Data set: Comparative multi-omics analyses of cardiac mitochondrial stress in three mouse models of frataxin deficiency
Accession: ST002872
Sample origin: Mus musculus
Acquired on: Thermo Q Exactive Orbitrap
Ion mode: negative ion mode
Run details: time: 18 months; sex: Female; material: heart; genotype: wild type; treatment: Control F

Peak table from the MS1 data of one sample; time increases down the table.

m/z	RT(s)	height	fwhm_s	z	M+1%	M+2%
354.083	537	2.2e4	5	-	-	-
185.154	537	2.1e4	35	-	-	-
113.027	537	2.1e4	10	-	-	-
175.051	537	2.0e4	18	-	-	-
120.038	538	1.4e5	461	-	-	-
215.033	538	1.2e5	19	-	-	-
343.187	538	7.3e4	6	-	-	-
163.040	538	5.7e4	132	-	-	-
150.001	538	4.4e4	8	-	-	-
281.051	538	4.2e4	12	-	-	-
263.041	538	3.3e4	8	-	-	-
423.175	538	3.1e4	8	-	-	-
362.130	538	2.7e4	17	-	-	-
320.079	538	2.5e4	8	-	-	-
218.999	538	2.2e4	13	-	-	-
127.023	538	2.2e4	7	-	-	-
265.030	538	2.1e4	15	-	-	-
176.057	538	2.0e4	22	-	-	-
249.126	539	1.2e5	8	-	-	-
89.003	539	9.7e4	17	-	-	-
217.029	539	3.8e4	16	-	-	-
173.056	539	3.3e4	18	-	-	-
248.034	539	1.9e4	12	-	-	-
140.072	539	1.9e4	18	-	-	-
218.006	540	1.8e5	85	-	-	-
140.986	540	1.7e5	13	-	-	-
145.014	540	1.1e5	34	-	-	-
207.044	540	8.1e4	16	-	-	-
130.014	540	7.0e4	33	-	-	-
201.113	540	5.5e4	24	-	-	-
301.140	540	5.0e4	10	-	-	-
182.013	540	4.2e4	15	-	-	-
327.129	540	3.5e4	10	-	-	-
201.077	540	2.8e4	79	-	-	-
248.129	540	2.7e4	10	-	-	-
112.012	540	2.7e4	41	-	-	-
172.025	540	2.3e4	8	-	-	-
140.046	540	2.3e4	19	-	-	-
112.987	541	1.7e5	29	-	-	-
210.098	541	1.2e5	13	-	-	-
202.026	541	9.6e4	44	1	20	-
150.001	541	5.2e4	27	-	-	-
163.018	541	3.4e4	13	-	-	-
196.025	541	3.3e4	24	-	-	-
322.078	541	3.0e4	8	-	-	-
177.048	541	2.6e4	13	-	-	-
195.066	541	2.4e4	16	-	-	-
171.041	541	2.4e4	24	-	-	-
244.022	541	2.3e4	8	-	-	-
181.085	543	7.2e4	17	-	-	-
294.083	543	6.1e4	13	-	-	-
146.908	543	4.3e4	19	-	-	-
100.961	543	4.1e4	59	-	-	-
125.900	543	3.9e4	11	-	-	-
219.014	543	3.9e4	29	-	-	-
132.868	543	3.7e4	22	-	-	-
143.046	543	3.6e4	116	-	-	-
203.067	543	2.9e4	16	-	-	-
192.030	543	2.7e4	103	-	-	-
217.014	543	2.7e4	64	-	-	-
245.006	543	2.4e4	6	-	-	-
170.997	543	2.2e4	15	-	-	-
152.071	543	2.1e4	61	-	-	-
262.069	544	1.3e5	13	-	-	-
203.023	544	1.2e5	71	-	-	-
374.992	544	9.7e4	33	-	-	-
83.025	544	6.6e4	55	-	-	-
338.055	544	6.6e4	12	-	-	-
219.992	544	6.6e4	26	-	-	-
172.958	544	4.6e4	13	-	-	-
330.059	544	4.5e4	10	-	-	-
272.054	544	4.5e4	11	-	-	-
159.030	544	4.3e4	116	-	-	-
150.042	544	3.1e4	65	-	-	-
181.025	544	3.0e4	40	-	-	-
114.002	544	2.9e4	87	-	-	-
149.989	544	2.7e4	10	-	-	-
138.039	544	2.7e4	38	-	-	-
130.060	544	2.6e4	58	-	-	-
118.030	544	2.2e4	85	-	-	-
344.072	544	2.1e4	8	-	-	-
121.004	544	1.9e4	6	-	-	-
82.972	544	1.9e4	16	-	-	-
283.028	545	8.7e4	31	-	-	-
138.023	545	6.9e4	13	-	-	-
159.077	545	4.8e4	17	-	-	-
420.058	545	3.7e4	11	-	-	-
143.021	545	3.6e4	52	-	-	-
219.007	545	3.3e4	61	-	-	-
441.017	545	3.2e4	32	-	-	-
109.000	545	2.8e4	94	-	-	-
248.054	545	2.2e4	7	-	-	-
98.967	546	9.4e4	26	-	-	-
94.972	546	7.5e4	234	-	-	-
463.012	546	2.7e4	37	-	-	-
195.041	546	2.6e4	22	-	-	-
162.056	546	2.4e4	47	-	-	-
305.023	546	2.4e4	10	-	-	-
179.071	546	2.3e4	11	-	-	-
160.976	546	2.0e4	8	-	-	-
